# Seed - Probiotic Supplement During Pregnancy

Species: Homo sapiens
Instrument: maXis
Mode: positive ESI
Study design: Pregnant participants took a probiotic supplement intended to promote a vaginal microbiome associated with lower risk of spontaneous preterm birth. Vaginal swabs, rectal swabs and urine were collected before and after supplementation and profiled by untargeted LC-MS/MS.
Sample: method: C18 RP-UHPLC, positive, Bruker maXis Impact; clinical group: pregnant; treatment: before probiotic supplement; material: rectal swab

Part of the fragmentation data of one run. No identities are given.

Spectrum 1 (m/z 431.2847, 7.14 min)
strong (>30%): 429.3237 431.2843
medium (5-30%): 428.2747 428.7797
weak (<5%): 73.0309 89.0626 133.0897 159.1175 161.0658 189.0468 233.0710 283.1998 393.3529 429.2790

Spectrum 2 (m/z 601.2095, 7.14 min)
strong (>30%): 601.2094
medium (5-30%): 233.0817 381.0993 479.1731 480.1765
weak (<5%): 133.0879 149.0622 171.0447 234.0846 261.1134 382.1035 421.1337 481.1830

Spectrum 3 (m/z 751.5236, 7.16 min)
strong (>30%): 751.5233

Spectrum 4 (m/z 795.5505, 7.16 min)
strong (>30%): 795.5497

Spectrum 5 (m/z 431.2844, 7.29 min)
strong (>30%): 429.3234
medium (5-30%): 431.2838

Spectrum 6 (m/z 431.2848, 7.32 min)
strong (>30%): 429.3232 431.2839
medium (5-30%): 428.2750
weak (<5%): 428.7765

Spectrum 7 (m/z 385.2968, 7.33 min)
strong (>30%): 385.2965
weak (<5%): 89.0626 145.0200 189.0453 205.0896 207.0578 215.0695 227.1093 233.0736 251.0866 259.0914 277.0974 362.2389 362.7347

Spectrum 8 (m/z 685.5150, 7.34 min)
strong (>30%): 89.0629 133.0889 177.1140 619.4438
medium (5-30%): 71.0879 85.1050 99.1194 113.1348 127.1516 134.0915 183.2140 221.1430 355.2853 682.4448

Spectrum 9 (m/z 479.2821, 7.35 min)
strong (>30%): 137.0026 219.0084
medium (5-30%): 191.0139 200.9981 220.0121 237.0192 275.0714 293.0819 349.1437
weak (<5%): 173.0027 193.0662 477.3223

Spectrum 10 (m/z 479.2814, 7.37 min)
strong (>30%): 137.0027 219.0085
medium (5-30%): 173.0037 191.0135 193.0654 200.9980 220.0117 237.0181 275.0715 293.0826 359.1852 476.3124 477.3232
weak (<5%): 349.1427

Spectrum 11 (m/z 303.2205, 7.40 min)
strong (>30%): 89.0263
medium (5-30%): 71.0155 117.0204 145.0906

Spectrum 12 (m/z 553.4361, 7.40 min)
strong (>30%): 89.0626 133.0887 177.1147
medium (5-30%): 71.0890 85.1042 87.0474 90.0654 111.1195 117.0931 131.0729 340.2249 340.7235 371.2330 445.2310

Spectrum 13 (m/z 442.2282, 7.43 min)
strong (>30%): 179.0708 259.0375 315.1003 333.1112 389.1740
medium (5-30%): 159.0212 177.0320 231.0424 277.0484 287.1053 343.1679 345.1854 371.1628 390.1774

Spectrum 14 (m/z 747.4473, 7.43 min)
strong (>30%): 445.2359
medium (5-30%): 389.1736 446.2406
weak (<5%): 315.1011

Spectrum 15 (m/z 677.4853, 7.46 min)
strong (>30%): 677.4841
weak (<5%): 184.0762 337.1111 355.2880 365.1416 366.1465 619.4410 620.4498 675.4659

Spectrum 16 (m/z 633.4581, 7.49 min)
strong (>30%): 633.4574
weak (<5%): 575.4192 591.3790 631.4372

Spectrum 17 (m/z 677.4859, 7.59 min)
strong (>30%): 677.4847
medium (5-30%): 365.1386
weak (<5%): 337.1087 355.2860 366.1430 619.4445 675.4036 675.4731

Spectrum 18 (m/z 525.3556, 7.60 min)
strong (>30%): 525.3545
weak (<5%): 85.0999 89.0623 119.0886 133.0881 177.1128 261.1497 411.2942 522.3403 522.6036 522.8484 523.2894 523.3423

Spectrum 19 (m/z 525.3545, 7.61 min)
strong (>30%): 525.3541
weak (<5%): 85.1035 89.0611 133.0892 177.1161 327.1996 431.2755 507.4165 522.3424 522.8442 523.2690 523.3187 523.3658

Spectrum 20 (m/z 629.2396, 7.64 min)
strong (>30%): 261.1124 629.2396
medium (5-30%): 409.1292 410.1323 507.2050
weak (<5%): 163.0793 189.0189 262.1136 508.2100 626.0025

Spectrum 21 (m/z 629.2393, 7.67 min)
strong (>30%): 261.1123 629.2401
medium (5-30%): 262.1168 409.1297 410.1325 507.2012
weak (<5%): 105.0356 287.0939 385.1662 411.1341 508.2056 626.3482 627.3704 627.4163

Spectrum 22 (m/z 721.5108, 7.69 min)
strong (>30%): 721.5100
medium (5-30%): 407.1840
weak (<5%): 133.1052 337.1079 408.1914 718.4230 719.4165 719.4963

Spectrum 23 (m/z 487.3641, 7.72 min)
strong (>30%): 319.1124 375.1744 487.3653
medium (5-30%): 263.0515 320.1158 376.1785 485.1173 485.3415
weak (<5%): 264.0509 377.1816 431.2359

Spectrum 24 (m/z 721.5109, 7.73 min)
strong (>30%): 721.5113
weak (<5%): 173.1317 718.4740 718.9489 719.3994 719.4565

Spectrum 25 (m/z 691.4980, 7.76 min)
strong (>30%): 691.4999
weak (<5%): 184.0758 337.1058 633.4473 670.0303 670.3622 688.4093 688.4648 689.4598

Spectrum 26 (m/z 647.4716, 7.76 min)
strong (>30%): 647.4720
medium (5-30%): 337.1064
weak (<5%): 125.0961 338.1133 531.2745 543.2612 561.2767 579.2813 644.3856 645.4305 645.4654

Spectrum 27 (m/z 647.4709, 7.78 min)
strong (>30%): 647.4734
medium (5-30%): 337.1088
weak (<5%): 333.2099 338.1081 531.2598 644.4494 645.4556

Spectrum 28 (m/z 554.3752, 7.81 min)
strong (>30%): 554.3748
weak (<5%): 551.3681

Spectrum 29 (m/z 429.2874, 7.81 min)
strong (>30%): 151.0777 179.0732 197.0838 225.0781 427.3427
medium (5-30%): 125.0985 135.0846 161.0633 180.0741 207.0676 226.0842

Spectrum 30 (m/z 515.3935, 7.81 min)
strong (>30%): 515.3940
medium (5-30%): 513.3593
weak (<5%): 217.9595 391.1575 451.2684 512.3448

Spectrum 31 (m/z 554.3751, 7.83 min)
strong (>30%): 554.3752
weak (<5%): 337.1089 347.1783 551.3688 551.6390

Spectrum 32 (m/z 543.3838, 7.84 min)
strong (>30%): 117.0955 175.1380 233.1734 313.2010 331.2137 337.1102 371.2522 389.2520 447.2967 487.3267 505.3339 541.3312 541.3876
medium (5-30%): 255.1577

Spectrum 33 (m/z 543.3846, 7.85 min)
strong (>30%): 117.0936 313.2033 337.1099 389.2558 447.2930 505.3397
medium (5-30%): 151.1144 175.1360 233.1766 255.1595 331.2099 429.2841 448.2991 543.3839

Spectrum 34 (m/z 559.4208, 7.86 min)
strong (>30%): 559.4198
weak (<5%): 556.3719 556.8510 557.3395 557.4045

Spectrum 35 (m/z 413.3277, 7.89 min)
strong (>30%): 413.3253
medium (5-30%): 157.1040 295.1926 313.2079 331.2234 411.3676
weak (<5%): 95.0873 145.1064 159.1210 185.1341 225.1669 314.2035 397.3431 411.3009

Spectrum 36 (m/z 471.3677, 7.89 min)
strong (>30%): 471.3679
weak (<5%): 109.1024 191.9751 353.2621 411.3306 469.3483

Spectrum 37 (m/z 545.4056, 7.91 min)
strong (>30%): 545.4061
weak (<5%): 117.0932 175.1356 337.1123 346.2226 389.2535 447.2982 487.3257 505.3427 543.3354 543.3903

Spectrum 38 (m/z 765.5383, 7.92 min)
strong (>30%): 765.5391
medium (5-30%): 449.3047 762.4811 763.5031
weak (<5%): 337.1124 365.1380 450.3123 729.3934 762.5436

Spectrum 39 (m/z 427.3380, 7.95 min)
strong (>30%): 427.3433
medium (5-30%): 325.2490 341.2852 381.3144 382.3144
weak (<5%): 95.0885 340.2723 393.3535

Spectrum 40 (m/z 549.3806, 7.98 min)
strong (>30%): 546.4059 549.3785
medium (5-30%): 337.1043 547.3636 547.4075
weak (<5%): 223.0966 545.3923

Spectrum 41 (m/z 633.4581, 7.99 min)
strong (>30%): 633.4593
medium (5-30%): 631.4232
weak (<5%): 129.0184 309.2819 337.0993 519.2596 549.2668 631.3538

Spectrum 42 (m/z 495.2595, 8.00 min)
strong (>30%): 439.1969 495.2592
medium (5-30%): 383.1348 440.1989 493.3316
weak (<5%): 251.0289 384.1390 411.3233 441.2168 492.3374

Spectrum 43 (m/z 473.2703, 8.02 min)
strong (>30%): 179.0698 307.1115 471.3348 473.2677
medium (5-30%): 159.0168 251.0502 259.0368 315.0997 333.1104 343.1301 361.1444 363.1758 389.1727 417.2054

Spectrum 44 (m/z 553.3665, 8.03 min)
strong (>30%): 553.3650
medium (5-30%): 550.3837 550.6434 551.3974
weak (<5%): 550.3274 551.3410 551.6329

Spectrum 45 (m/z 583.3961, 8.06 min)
strong (>30%): 583.3948
weak (<5%): 217.1275 337.1089 365.1311 558.0176 581.2941 581.4079

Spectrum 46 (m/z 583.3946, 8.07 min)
strong (>30%): 583.3948
weak (<5%): 365.1354 580.3955 580.8857 581.2892 581.3312 581.3862

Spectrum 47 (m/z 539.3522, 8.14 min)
strong (>30%): 539.3512
medium (5-30%): 516.3481 516.8562 536.3730 537.3317 537.3821

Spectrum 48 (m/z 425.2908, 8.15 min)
strong (>30%): 425.2911
weak (<5%): 157.1091 180.9913 249.1764

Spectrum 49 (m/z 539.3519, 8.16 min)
strong (>30%): 539.3502
medium (5-30%): 200.9546 479.3525 481.2829 516.3433 516.8525 537.3309 537.3864

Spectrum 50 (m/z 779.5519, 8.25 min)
strong (>30%): 779.5518
medium (5-30%): 337.1055 513.4290 777.5314
weak (<5%): 365.1487 776.3254 776.5355

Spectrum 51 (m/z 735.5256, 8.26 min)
strong (>30%): 735.5263
weak (<5%): 337.1063 732.4603 733.4968

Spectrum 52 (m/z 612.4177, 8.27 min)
strong (>30%): 612.4165
medium (5-30%): 609.3394 610.3475
weak (<5%): 283.2685 317.1698 609.4282 609.8672 609.9079 610.8572

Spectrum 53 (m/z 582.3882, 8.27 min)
strong (>30%): 582.3858
medium (5-30%): 180.9893 235.0033 262.9996 558.0208
weak (<5%): 162.9813 177.1278 188.9999 217.1234 244.9913 523.3394 579.3707 579.8864 580.3324

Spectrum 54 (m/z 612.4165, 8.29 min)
strong (>30%): 612.4168
medium (5-30%): 283.2655 609.3430 610.3466
weak (<5%): 179.0692 259.0363 269.1447 284.2715 315.1011 317.1757 331.1024 561.2482 609.8557 609.9138

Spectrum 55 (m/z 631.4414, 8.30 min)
strong (>30%): 631.4400
weak (<5%): 425.3504 628.4064 629.4144 629.4532

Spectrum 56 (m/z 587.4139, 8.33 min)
strong (>30%): 587.4161
medium (5-30%): 585.4421
weak (<5%): 87.0442 115.0789 117.0933 175.1327 177.1306 209.0583 265.1260 401.3067 411.3647 491.3079 558.0245 585.3769

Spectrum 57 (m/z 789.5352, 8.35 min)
strong (>30%): 789.5358
weak (<5%): 337.1091 365.1368 477.3366 551.3180 786.4975 787.4383 787.5437 787.5850 787.9346

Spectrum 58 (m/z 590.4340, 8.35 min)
strong (>30%): 411.3651 412.3690
medium (5-30%): 87.0459 115.0775 117.0927 157.1267 175.1332 233.1765 295.1928 313.2096 331.2188 587.3887 588.3916
weak (<5%): 157.1011

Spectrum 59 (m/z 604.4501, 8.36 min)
strong (>30%): 604.4501
medium (5-30%): 117.0927 175.1347 255.1591 313.2027 315.1020 331.2092 389.2536 429.2818 447.2952 505.3365 563.3772 601.3118 602.3163

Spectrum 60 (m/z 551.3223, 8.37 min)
strong (>30%): 551.3209
medium (5-30%): 449.2530 451.2690 477.2498 495.2591
weak (<5%): 393.1941 395.2104 421.1871 450.2577 452.2718 478.2518 493.2452 496.2576 549.3027

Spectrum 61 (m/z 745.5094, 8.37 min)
strong (>30%): 745.5096
weak (<5%): 743.4104

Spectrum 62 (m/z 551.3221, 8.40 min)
strong (>30%): 551.3228
medium (5-30%): 449.2541 477.2489 495.2607
weak (<5%): 421.1939 439.1954 450.2567 451.2660 452.2782 478.2522 496.2608 507.3372 549.3099 549.3832

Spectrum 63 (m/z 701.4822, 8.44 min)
strong (>30%): 701.4840
medium (5-30%): 99.0837 337.1017 351.2281 409.2742 409.7719 438.2891 439.3830 467.3146 496.3326 613.4142 698.4981 699.4663 699.8846

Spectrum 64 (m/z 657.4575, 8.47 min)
strong (>30%): 657.4573
medium (5-30%): 336.1819 338.1107 654.4063 654.8700 655.3644 655.4284
weak (<5%): 430.2956

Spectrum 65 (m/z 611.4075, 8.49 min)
strong (>30%): 611.4084
medium (5-30%): 283.2654 609.3439
weak (<5%): 284.2714 311.2961 317.1731 327.2286 561.3621 561.8724 608.3335 608.4069 609.4156 609.8502

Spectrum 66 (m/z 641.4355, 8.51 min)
strong (>30%): 641.4354
weak (<5%): 147.1189 211.1005 305.1613 310.2879 325.1991 338.1080 639.3082 639.4427

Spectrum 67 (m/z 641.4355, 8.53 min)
strong (>30%): 641.4352
weak (<5%): 545.3620 639.3062

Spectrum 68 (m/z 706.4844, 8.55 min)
strong (>30%): 706.4870
medium (5-30%): 337.1089 365.1346 366.1364 649.3189 703.4590 704.4433 704.4883
weak (<5%): 313.1946 575.2404 703.9694

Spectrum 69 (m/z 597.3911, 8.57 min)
strong (>30%): 597.3901
medium (5-30%): 574.3883
weak (<5%): 133.0875 261.1290 337.1087 399.3016 545.8751 574.8851 595.4113

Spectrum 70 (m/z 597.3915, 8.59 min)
strong (>30%): 597.3919
medium (5-30%): 574.3861 574.8881
weak (<5%): 267.0128 545.3694 575.3906 594.4194 595.3542

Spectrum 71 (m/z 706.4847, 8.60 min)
strong (>30%): 706.4867
medium (5-30%): 365.1371 575.2557 641.4282 649.3156 703.4926 704.4458 704.4942
weak (<5%): 366.1399 703.3702

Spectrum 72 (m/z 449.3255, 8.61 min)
strong (>30%): 449.3248
medium (5-30%): 95.0888
weak (<5%): 447.3008

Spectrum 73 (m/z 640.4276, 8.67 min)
strong (>30%): 640.4279
weak (<5%): 283.2654 284.2725 310.2866 317.1778 325.2070 337.1067 590.3871 637.4284 637.4980 638.3643 638.8679 638.9255

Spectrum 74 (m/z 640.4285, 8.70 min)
strong (>30%): 640.4284
weak (<5%): 284.2669 310.2857 317.1687 325.2003 337.1048 590.3797 590.8861 637.3560 637.4532 637.5974 638.3716 638.4160 638.6038

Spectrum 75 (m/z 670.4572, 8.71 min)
strong (>30%): 670.4573
weak (<5%): 117.0936 326.2118 666.9508 667.4176 667.4649 667.5188 667.8979 667.9459 668.3918 668.5202

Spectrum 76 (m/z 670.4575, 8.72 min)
strong (>30%): 670.4581
weak (<5%): 667.0849 667.3797 667.4384 667.5144 668.5104

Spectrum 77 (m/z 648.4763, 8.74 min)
strong (>30%): 337.1062
medium (5-30%): 87.0471 99.0843 108.0874 115.0775 117.0929 157.1232 175.1331 338.1108 645.4366 645.4684 645.8765
weak (<5%): 367.2711 646.4987

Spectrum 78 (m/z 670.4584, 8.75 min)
strong (>30%): 670.4591
weak (<5%): 667.5193

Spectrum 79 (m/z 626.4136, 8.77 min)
strong (>30%): 623.0350 626.4141
medium (5-30%): 541.0094 603.4116 624.0385
weak (<5%): 622.0327

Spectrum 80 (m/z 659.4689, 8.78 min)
strong (>30%): 117.0932 175.1352 313.1993 331.2117 389.2551 447.2982 505.3380 563.3815 621.4230
medium (5-30%): 81.0339 99.0835 233.1780 255.1606 371.2413

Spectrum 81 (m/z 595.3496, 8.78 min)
strong (>30%): 595.3490
medium (5-30%): 539.2868 593.3311
weak (<5%): 337.1075 465.2146 466.2220 483.2276 493.2778 521.2810 540.2916 592.4401 593.3961 593.4406 593.7175

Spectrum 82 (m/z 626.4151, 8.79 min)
strong (>30%): 623.0350 626.4136
medium (5-30%): 541.0142 603.4118 624.0386
weak (<5%): 478.9939 603.9133

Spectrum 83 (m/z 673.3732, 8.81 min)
strong (>30%): 670.4584 670.9600 671.4617
medium (5-30%): 673.3712
weak (<5%): 407.2083

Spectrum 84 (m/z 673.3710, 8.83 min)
strong (>30%): 670.4576 670.9587 671.4598
medium (5-30%): 407.2053 669.9499 673.3723

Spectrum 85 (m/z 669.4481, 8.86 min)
strong (>30%): 669.4490
weak (<5%): 175.1376 337.1134 666.5066 666.6473 666.7468 667.0794 667.3766 667.4225 667.4717 667.5193 667.7515 667.9438

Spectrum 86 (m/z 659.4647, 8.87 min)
strong (>30%): 115.0776 445.2739
medium (5-30%): 117.0941 173.1206 185.1157 231.1594 255.1587 311.1867 329.1962 387.2364 447.2894 561.3649 657.4933 659.4567

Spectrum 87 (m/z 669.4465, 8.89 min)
strong (>30%): 669.4477
weak (<5%): 197.0083 215.0214 387.2576 619.3969 666.4446 666.7430 667.0839 667.4130 667.4578 667.9046

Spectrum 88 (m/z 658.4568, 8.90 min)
strong (>30%): 115.0771 655.4313 655.9358 656.4335
medium (5-30%): 97.0679 156.0979 311.1836 329.1924 369.2268 387.2393 445.2760 503.3112 561.3622 637.7260

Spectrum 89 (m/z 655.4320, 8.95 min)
strong (>30%): 655.4301
medium (5-30%): 632.4308 632.9292
weak (<5%): 115.0734 337.1046 338.1058 339.1096 603.4119 603.9186 633.4373 652.4150 652.9214 653.4321 653.4815

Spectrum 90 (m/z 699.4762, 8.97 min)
strong (>30%): 699.4756
weak (<5%): 117.0926 380.2456 438.2862 447.2918 496.3322

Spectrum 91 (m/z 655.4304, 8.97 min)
strong (>30%): 655.4290
weak (<5%): 157.1035 337.1063 338.1107 604.4145 604.9252 632.4297 632.9366 633.4249 652.4212 653.4337
